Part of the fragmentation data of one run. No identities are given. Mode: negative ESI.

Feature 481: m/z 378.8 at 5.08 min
#MZ;Int.
126.9;100
182.8;98

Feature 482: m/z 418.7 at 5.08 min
#MZ;Int.
126.9;96
252.8;100
320.8;75

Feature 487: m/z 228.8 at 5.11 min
#MZ;Int.
123.0;100

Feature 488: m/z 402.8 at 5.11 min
#MZ;Int.
126.9;100
402.8;57

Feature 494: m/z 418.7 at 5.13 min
#MZ;Int.
126.9;77
160.8;64
162.8;100

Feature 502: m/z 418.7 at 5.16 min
#MZ;Int.
126.9;100
160.8;80

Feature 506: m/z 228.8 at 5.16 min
#MZ;Int.
188.9;100

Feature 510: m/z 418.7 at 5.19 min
#MZ;Int.
158.8;100

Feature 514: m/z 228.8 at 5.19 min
#MZ;Int.
123.0;100

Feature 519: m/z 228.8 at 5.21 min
#MZ;Int.
123.0;100

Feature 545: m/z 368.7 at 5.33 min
#MZ;Int.
126.9;6
158.8;100
160.8;42

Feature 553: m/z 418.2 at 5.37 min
#MZ;Int.
126.9;100
160.8;71
163.1;48
190.1;68
418.2;53

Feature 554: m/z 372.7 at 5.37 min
#MZ;Int.
158.8;38
160.8;100
162.8;55
240.8;4
250.8;3

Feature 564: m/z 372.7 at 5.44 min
#MZ;Int.
158.8;22
160.5;2
160.8;100
162.8;30
252.8;3
254.7;2

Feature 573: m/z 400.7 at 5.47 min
#MZ;Int.
126.9;100

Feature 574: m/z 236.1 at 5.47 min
#MZ;Int.
138.0;100

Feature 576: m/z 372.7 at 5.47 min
#MZ;Int.
158.8;19
160.8;100
162.8;28
252.8;4

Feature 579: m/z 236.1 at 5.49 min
#MZ;Int.
177.1;66
236.1;100

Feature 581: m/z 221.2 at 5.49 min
#MZ;Int.
221.2;100

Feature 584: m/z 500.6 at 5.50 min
#MZ;Int.
113.0;96
115.0;100
126.9;92
180.8;40
282.9;82

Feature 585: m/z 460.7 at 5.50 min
#MZ;Int.
121.0;53
220.1;100

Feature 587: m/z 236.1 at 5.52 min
#MZ;Int.
177.1;100

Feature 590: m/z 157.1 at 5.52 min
#MZ;Int.
157.1;100

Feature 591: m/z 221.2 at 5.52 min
#MZ;Int.
221.2;100

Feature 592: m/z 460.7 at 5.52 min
#MZ;Int.
360.8;100

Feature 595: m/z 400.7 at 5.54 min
#MZ;Int.
126.9;100
400.9;73

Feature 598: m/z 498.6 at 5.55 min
#MZ;Int.
113.0;42
115.0;42
126.9;100
282.9;51

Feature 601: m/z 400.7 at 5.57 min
#MZ;Int.
126.9;100

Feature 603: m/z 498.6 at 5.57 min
#MZ;Int.
115.0;54
126.9;100
280.9;65
281.9;70
293.4;58

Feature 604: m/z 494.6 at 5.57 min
#MZ;Int.
126.9;100
182.8;49

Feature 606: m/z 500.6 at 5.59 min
#MZ;Int.
115.0;62
126.9;100
282.9;57

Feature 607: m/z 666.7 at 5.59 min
#MZ;Int.
288.1;72
299.1;71
304.1;69
315.0;100
339.0;73
351.0;59
412.0;93
446.9;46
448.9;76
460.9;98
460.9;51
568.8;47

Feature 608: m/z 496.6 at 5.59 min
#MZ;Int.
114.0;45
115.0;49
126.9;100
279.9;42
394.8;38

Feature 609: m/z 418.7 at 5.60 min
#MZ;Int.
126.9;100
163.1;62

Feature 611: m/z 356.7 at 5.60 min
#MZ;Int.
188.9;90
228.9;100
233.1;90

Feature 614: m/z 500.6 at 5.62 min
#MZ;Int.
113.0;46
126.9;100
280.9;19
281.9;14
282.9;54
284.9;21
310.8;27
418.3;16
498.6;18
500.6;15

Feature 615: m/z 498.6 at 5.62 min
#MZ;Int.
115.0;16
126.9;100
280.9;66
282.9;40
310.8;16
412.7;16
496.6;22
498.6;22
498.6;21

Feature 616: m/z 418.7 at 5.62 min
#MZ;Int.
126.9;100
160.8;53

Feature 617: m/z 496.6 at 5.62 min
#MZ;Int.
126.9;100
182.8;58
258.9;62

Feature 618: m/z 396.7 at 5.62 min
#MZ;Int.
119.0;100
160.8;88

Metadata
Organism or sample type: Asparagopsis taxiformis
MS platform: Bruker timsTOF
This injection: sampling year: 2021; time: Summer; material: gametophyte thalli; chromatography: Reversed phase; Phenomenex Kinetex C18 (50 x 2.1mm,1.7um); month: 8
Study: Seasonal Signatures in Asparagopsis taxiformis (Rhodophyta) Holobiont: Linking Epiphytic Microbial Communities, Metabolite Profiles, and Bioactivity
